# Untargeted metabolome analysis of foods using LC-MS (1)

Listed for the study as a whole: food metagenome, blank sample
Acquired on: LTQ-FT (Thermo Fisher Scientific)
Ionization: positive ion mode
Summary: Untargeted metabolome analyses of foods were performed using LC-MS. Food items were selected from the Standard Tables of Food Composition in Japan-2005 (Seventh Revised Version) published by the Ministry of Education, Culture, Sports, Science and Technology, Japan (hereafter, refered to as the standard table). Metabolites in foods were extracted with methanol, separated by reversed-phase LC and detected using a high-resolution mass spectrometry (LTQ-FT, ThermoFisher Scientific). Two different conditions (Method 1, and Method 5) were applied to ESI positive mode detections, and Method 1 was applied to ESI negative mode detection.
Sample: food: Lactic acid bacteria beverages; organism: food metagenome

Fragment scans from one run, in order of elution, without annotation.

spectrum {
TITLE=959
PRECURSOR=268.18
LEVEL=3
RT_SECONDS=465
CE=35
212.067 [100%]
252.222 [5%]
}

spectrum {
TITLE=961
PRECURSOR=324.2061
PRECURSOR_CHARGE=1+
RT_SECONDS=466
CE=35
268.156 [100%]
}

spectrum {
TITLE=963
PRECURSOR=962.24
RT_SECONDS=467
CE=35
574.282 [29%]
608.090 [100%]
736.424 [71%]
923.646 [35%]
}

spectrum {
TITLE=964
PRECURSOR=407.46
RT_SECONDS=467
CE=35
290.127 [6%]
355.962 [22%]
358.268 [75%]
366.129 [10%]
367.013 [100%]
394.351 [57%]
}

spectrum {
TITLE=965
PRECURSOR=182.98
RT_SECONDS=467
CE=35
141.843 [100%]
164.997 [4%]
}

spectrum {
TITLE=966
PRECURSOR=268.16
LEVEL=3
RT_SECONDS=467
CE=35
212.054 [100%]
252.109 [5%]
}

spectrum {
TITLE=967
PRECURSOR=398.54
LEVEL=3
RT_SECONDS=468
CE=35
144.710 [21%]
251.894 [7%]
365.617 [71%]
389.496 [100%]
390.187 [46%]
}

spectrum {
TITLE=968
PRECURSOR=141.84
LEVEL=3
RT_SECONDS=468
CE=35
97.892 [100%]
113.842 [9%]
}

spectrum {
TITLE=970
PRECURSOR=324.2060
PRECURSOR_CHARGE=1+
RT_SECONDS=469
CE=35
268.165 [100%]
}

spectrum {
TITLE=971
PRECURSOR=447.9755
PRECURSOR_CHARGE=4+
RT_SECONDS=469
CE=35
382.214 [8%]
389.659 [14%]
394.187 [25%]
403.006 [8%]
434.718 [15%]
439.216 [40%]
525.290 [34%]
531.191 [62%]
537.158 [80%]
543.195 [100%]
}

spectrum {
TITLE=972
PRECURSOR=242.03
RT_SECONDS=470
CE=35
98.214 [6%]
200.980 [100%]
219.302 [8%]
}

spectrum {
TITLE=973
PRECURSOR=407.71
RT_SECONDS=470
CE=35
144.960 [4%]
322.200 [5%]
346.183 [13%]
349.222 [4%]
353.696 [21%]
358.164 [10%]
367.314 [7%]
389.784 [35%]
394.124 [87%]
398.679 [100%]
}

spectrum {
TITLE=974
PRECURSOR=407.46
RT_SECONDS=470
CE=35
346.231 [10%]
349.071 [6%]
367.005 [18%]
382.128 [16%]
385.277 [8%]
386.834 [14%]
389.701 [19%]
394.103 [68%]
398.684 [100%]
400.028 [11%]
}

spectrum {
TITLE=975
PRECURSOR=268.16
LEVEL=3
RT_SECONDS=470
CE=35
212.132 [100%]
252.211 [7%]
}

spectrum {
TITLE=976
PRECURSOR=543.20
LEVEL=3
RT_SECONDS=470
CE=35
461.112 [8%]
471.323 [33%]
489.484 [13%]
497.269 [8%]
513.125 [6%]
515.201 [10%]
519.246 [31%]
519.905 [5%]
525.172 [58%]
531.139 [100%]
}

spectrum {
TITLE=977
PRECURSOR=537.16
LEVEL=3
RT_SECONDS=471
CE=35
435.176 [27%]
449.428 [11%]
461.115 [21%]
465.025 [25%]
471.288 [68%]
497.219 [13%]
509.348 [21%]
515.389 [18%]
519.107 [49%]
525.217 [100%]
}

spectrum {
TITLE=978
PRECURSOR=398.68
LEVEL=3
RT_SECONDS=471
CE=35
322.244 [8%]
349.256 [14%]
356.353 [7%]
377.866 [9%]
380.914 [13%]
382.215 [43%]
385.396 [26%]
389.809 [100%]
391.455 [6%]
}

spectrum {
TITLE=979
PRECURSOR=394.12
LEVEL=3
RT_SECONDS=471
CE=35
313.072 [9%]
340.037 [9%]
351.990 [5%]
358.306 [10%]
373.145 [8%]
376.197 [7%]
377.743 [11%]
380.710 [36%]
382.123 [5%]
385.260 [100%]
}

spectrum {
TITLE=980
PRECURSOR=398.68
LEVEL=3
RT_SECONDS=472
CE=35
349.087 [7%]
373.087 [5%]
380.479 [4%]
382.233 [23%]
385.081 [17%]
386.942 [6%]
389.684 [100%]
}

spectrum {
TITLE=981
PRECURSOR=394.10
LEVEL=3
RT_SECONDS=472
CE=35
313.162 [44%]
315.920 [40%]
344.721 [61%]
349.066 [44%]
353.631 [29%]
356.845 [25%]
377.577 [24%]
380.609 [100%]
381.974 [66%]
385.368 [50%]
}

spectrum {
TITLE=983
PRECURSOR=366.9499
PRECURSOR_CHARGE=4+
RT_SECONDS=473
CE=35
322.190 [4%]
346.249 [3%]
349.036 [5%]
353.728 [19%]
358.188 [27%]
417.249 [4%]
422.984 [6%]
429.160 [36%]
435.119 [100%]
}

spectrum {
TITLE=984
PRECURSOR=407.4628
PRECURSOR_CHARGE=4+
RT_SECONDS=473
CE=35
353.877 [11%]
386.704 [9%]
389.679 [12%]
394.170 [36%]
398.759 [45%]
461.223 [9%]
471.228 [46%]
477.099 [46%]
483.154 [100%]
489.177 [91%]
}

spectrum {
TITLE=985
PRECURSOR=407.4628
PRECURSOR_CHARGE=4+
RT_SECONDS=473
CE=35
353.770 [8%]
389.777 [8%]
394.369 [30%]
398.734 [49%]
461.159 [8%]
471.137 [25%]
477.116 [33%]
483.110 [65%]
483.861 [6%]
489.239 [100%]
}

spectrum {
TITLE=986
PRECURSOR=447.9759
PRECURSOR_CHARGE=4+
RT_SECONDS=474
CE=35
389.662 [14%]
394.141 [25%]
430.194 [9%]
434.622 [29%]
439.265 [35%]
471.273 [10%]
525.212 [32%]
531.208 [63%]
537.145 [85%]
543.161 [100%]
}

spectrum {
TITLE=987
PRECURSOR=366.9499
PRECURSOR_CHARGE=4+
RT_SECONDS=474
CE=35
349.241 [3%]
353.661 [17%]
358.082 [38%]
417.285 [4%]
429.187 [40%]
435.174 [100%]
}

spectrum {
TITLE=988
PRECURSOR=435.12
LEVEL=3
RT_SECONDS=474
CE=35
311.898 [15%]
323.368 [9%]
332.221 [10%]
380.419 [26%]
381.287 [20%]
393.302 [7%]
407.111 [20%]
411.346 [10%]
417.173 [52%]
423.180 [100%]
}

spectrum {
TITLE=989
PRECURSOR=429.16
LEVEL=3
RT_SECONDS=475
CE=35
305.589 [8%]
311.856 [20%]
323.537 [10%]
375.736 [4%]
380.903 [21%]
385.153 [11%]
407.086 [32%]
410.948 [15%]
417.142 [100%]
417.798 [6%]
}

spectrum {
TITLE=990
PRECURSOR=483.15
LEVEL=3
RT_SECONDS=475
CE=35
421.177 [7%]
433.010 [6%]
435.259 [5%]
439.079 [7%]
451.183 [7%]
455.252 [13%]
459.095 [14%]
461.120 [14%]
465.246 [29%]
471.292 [100%]
}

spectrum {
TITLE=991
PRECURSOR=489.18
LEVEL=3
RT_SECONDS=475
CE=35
435.123 [11%]
439.032 [9%]
443.167 [12%]
451.094 [6%]
453.405 [5%]
457.010 [5%]
461.264 [27%]
465.391 [21%]
471.182 [100%]
477.068 [82%]
}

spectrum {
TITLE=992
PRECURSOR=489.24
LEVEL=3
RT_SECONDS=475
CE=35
434.944 [9%]
435.617 [13%]
439.225 [7%]
443.220 [12%]
452.582 [8%]
461.207 [25%]
465.263 [28%]
471.160 [100%]
471.814 [6%]
477.154 [95%]
}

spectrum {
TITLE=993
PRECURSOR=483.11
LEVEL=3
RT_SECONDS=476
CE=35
429.172 [7%]
435.139 [19%]
443.241 [8%]
453.428 [4%]
459.407 [9%]
461.145 [40%]
465.200 [35%]
467.662 [5%]
471.115 [100%]
471.935 [6%]
}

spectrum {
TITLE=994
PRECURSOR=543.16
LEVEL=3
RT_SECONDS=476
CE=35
443.229 [13%]
454.993 [12%]
461.420 [20%]
471.104 [83%]
477.286 [16%]
515.341 [15%]
519.197 [43%]
525.186 [83%]
531.140 [100%]
531.892 [10%]
}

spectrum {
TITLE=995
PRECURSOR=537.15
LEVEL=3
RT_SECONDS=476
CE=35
429.165 [10%]
461.188 [20%]
465.304 [11%]
471.148 [65%]
483.169 [24%]
489.364 [15%]
509.079 [15%]
515.200 [16%]
519.202 [62%]
525.200 [100%]
}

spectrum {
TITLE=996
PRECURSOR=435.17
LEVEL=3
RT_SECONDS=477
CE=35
311.876 [29%]
380.362 [21%]
381.133 [21%]
389.250 [5%]
393.158 [10%]
407.181 [25%]
411.476 [10%]
417.189 [74%]
417.831 [7%]
423.268 [100%]
}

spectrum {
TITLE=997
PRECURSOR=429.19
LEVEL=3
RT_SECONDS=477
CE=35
311.870 [19%]
323.466 [6%]
380.590 [18%]
381.386 [11%]
393.028 [7%]
405.556 [5%]
407.136 [41%]
411.874 [4%]
417.261 [100%]
}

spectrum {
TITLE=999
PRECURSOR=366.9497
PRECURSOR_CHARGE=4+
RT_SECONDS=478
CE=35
341.638 [3%]
346.115 [3%]
349.038 [4%]
353.611 [18%]
358.090 [31%]
423.115 [3%]
429.141 [33%]
435.132 [100%]
}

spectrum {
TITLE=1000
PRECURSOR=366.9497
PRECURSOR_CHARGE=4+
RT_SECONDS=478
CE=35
346.254 [4%]
353.651 [18%]
358.150 [29%]
381.137 [3%]
423.087 [5%]
429.146 [37%]
435.170 [100%]
}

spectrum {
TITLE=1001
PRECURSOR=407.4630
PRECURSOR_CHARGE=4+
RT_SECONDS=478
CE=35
353.716 [9%]
367.156 [6%]
389.681 [12%]
394.172 [30%]
398.696 [49%]
461.294 [6%]
471.278 [25%]
477.319 [44%]
483.193 [84%]
489.227 [100%]
}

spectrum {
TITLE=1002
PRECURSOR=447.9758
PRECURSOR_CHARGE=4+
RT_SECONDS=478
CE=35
389.785 [13%]
394.243 [19%]
407.784 [10%]
434.602 [23%]
439.211 [33%]
471.130 [9%]
525.257 [29%]
531.226 [52%]
537.231 [96%]
543.271 [100%]
}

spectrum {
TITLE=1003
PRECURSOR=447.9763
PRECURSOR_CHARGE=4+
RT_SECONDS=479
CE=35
386.522 [10%]
389.739 [12%]
394.268 [28%]
434.648 [21%]
439.173 [42%]
515.338 [10%]
525.298 [33%]
531.121 [63%]
537.305 [82%]
543.194 [100%]
}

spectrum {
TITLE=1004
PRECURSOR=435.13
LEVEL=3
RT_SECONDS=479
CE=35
311.896 [20%]
323.290 [7%]
332.215 [7%]
380.400 [24%]
381.197 [32%]
389.037 [6%]
392.980 [8%]
407.226 [13%]
417.220 [49%]
423.073 [100%]
}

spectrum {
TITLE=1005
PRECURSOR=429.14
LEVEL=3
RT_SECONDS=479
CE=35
311.878 [10%]
323.373 [9%]
380.439 [8%]
381.129 [11%]
393.052 [5%]
401.169 [5%]
407.060 [35%]
411.346 [15%]
417.181 [100%]
}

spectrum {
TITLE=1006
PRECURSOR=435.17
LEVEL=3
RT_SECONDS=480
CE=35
311.786 [31%]
332.363 [14%]
380.429 [18%]
381.160 [26%]
393.269 [10%]
395.168 [8%]
407.062 [19%]
411.043 [9%]
417.225 [81%]
423.202 [100%]
}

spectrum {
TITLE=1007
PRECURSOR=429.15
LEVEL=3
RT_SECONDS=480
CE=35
311.959 [19%]
323.615 [10%]
363.321 [6%]
371.505 [5%]
380.398 [15%]
381.064 [17%]
393.150 [6%]
407.273 [28%]
417.176 [100%]
417.821 [12%]
}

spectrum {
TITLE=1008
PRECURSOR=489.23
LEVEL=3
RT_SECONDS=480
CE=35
429.129 [6%]
435.157 [24%]
443.145 [7%]
451.059 [4%]
453.240 [4%]
455.374 [4%]
461.128 [16%]
465.151 [17%]
471.205 [100%]
477.207 [43%]
}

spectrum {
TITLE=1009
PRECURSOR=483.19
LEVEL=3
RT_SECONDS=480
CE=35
381.045 [3%]
435.218 [19%]
455.380 [7%]
459.378 [7%]
461.168 [18%]
465.104 [27%]
471.227 [100%]
}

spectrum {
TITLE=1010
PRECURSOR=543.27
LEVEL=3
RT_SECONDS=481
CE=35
435.100 [12%]
461.547 [10%]
465.351 [9%]
471.236 [39%]
489.171 [17%]
515.327 [11%]
519.348 [50%]
525.106 [40%]
525.708 [14%]
531.188 [100%]
}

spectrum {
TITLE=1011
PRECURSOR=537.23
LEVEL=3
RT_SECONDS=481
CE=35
435.355 [36%]
461.121 [30%]
465.150 [30%]
471.162 [100%]
483.429 [18%]
509.231 [23%]
513.369 [18%]
515.388 [19%]
519.430 [62%]
525.285 [95%]
}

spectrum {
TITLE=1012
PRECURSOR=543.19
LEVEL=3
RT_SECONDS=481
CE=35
455.280 [5%]
461.084 [9%]
471.234 [53%]
482.977 [6%]
489.245 [19%]
509.281 [6%]
515.272 [15%]
519.069 [17%]
525.253 [52%]
531.098 [100%]
}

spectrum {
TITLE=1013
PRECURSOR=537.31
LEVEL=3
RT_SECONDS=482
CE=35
435.062 [16%]
461.327 [81%]
465.189 [39%]
471.105 [67%]
483.419 [23%]
509.325 [14%]
512.920 [12%]
515.314 [16%]
519.230 [77%]
525.247 [100%]
}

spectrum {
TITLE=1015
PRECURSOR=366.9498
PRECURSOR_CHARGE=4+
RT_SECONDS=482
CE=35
346.128 [3%]
353.597 [14%]
358.174 [25%]
429.115 [34%]
435.151 [100%]
}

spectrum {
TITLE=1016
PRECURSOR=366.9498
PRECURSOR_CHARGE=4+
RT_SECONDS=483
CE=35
346.157 [5%]
349.274 [5%]
353.683 [17%]
358.187 [33%]
423.144 [3%]
429.216 [33%]
435.182 [100%]
}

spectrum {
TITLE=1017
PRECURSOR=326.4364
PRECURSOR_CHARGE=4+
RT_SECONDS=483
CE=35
286.040 [11%]
305.663 [17%]
308.708 [4%]
313.214 [28%]
317.548 [100%]
362.695 [5%]
367.165 [7%]
380.957 [4%]
}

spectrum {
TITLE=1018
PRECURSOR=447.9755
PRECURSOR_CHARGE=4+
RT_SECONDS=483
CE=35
386.689 [11%]
394.265 [28%]
430.215 [12%]
434.623 [24%]
439.195 [37%]
515.331 [11%]
525.244 [24%]
531.281 [56%]
537.186 [63%]
543.356 [100%]
}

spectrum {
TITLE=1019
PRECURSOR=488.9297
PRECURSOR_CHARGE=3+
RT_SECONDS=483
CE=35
381.103 [27%]
407.158 [17%]
417.243 [63%]
435.098 [31%]
471.094 [45%]
477.136 [100%]
479.677 [16%]
585.275 [14%]
591.298 [18%]
652.090 [21%]
}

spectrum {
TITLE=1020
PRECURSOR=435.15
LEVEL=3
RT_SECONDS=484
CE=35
311.760 [21%]
332.378 [7%]
380.471 [22%]
381.099 [30%]
389.175 [7%]
393.061 [9%]
407.205 [24%]
411.267 [15%]
417.157 [57%]
423.097 [100%]
}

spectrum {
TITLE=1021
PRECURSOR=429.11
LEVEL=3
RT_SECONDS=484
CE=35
311.737 [8%]
314.302 [3%]
323.213 [7%]
380.879 [27%]
381.527 [7%]
397.208 [5%]
407.181 [27%]
411.314 [4%]
417.124 [100%]
}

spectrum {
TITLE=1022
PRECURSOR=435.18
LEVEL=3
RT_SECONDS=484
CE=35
311.881 [25%]
341.359 [6%]
380.299 [19%]
381.049 [31%]
393.259 [13%]
407.171 [13%]
411.213 [7%]
417.178 [49%]
423.190 [100%]
424.028 [9%]
}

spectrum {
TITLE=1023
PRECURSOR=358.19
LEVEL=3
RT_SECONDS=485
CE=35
311.794 [3%]
313.317 [16%]
328.369 [4%]
337.259 [4%]
340.288 [5%]
341.718 [37%]
344.598 [21%]
346.187 [11%]
349.254 [100%]
}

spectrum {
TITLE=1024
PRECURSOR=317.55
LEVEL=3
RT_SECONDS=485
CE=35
300.589 [5%]
301.754 [4%]
304.450 [8%]
305.540 [100%]
308.657 [40%]
311.881 [9%]
}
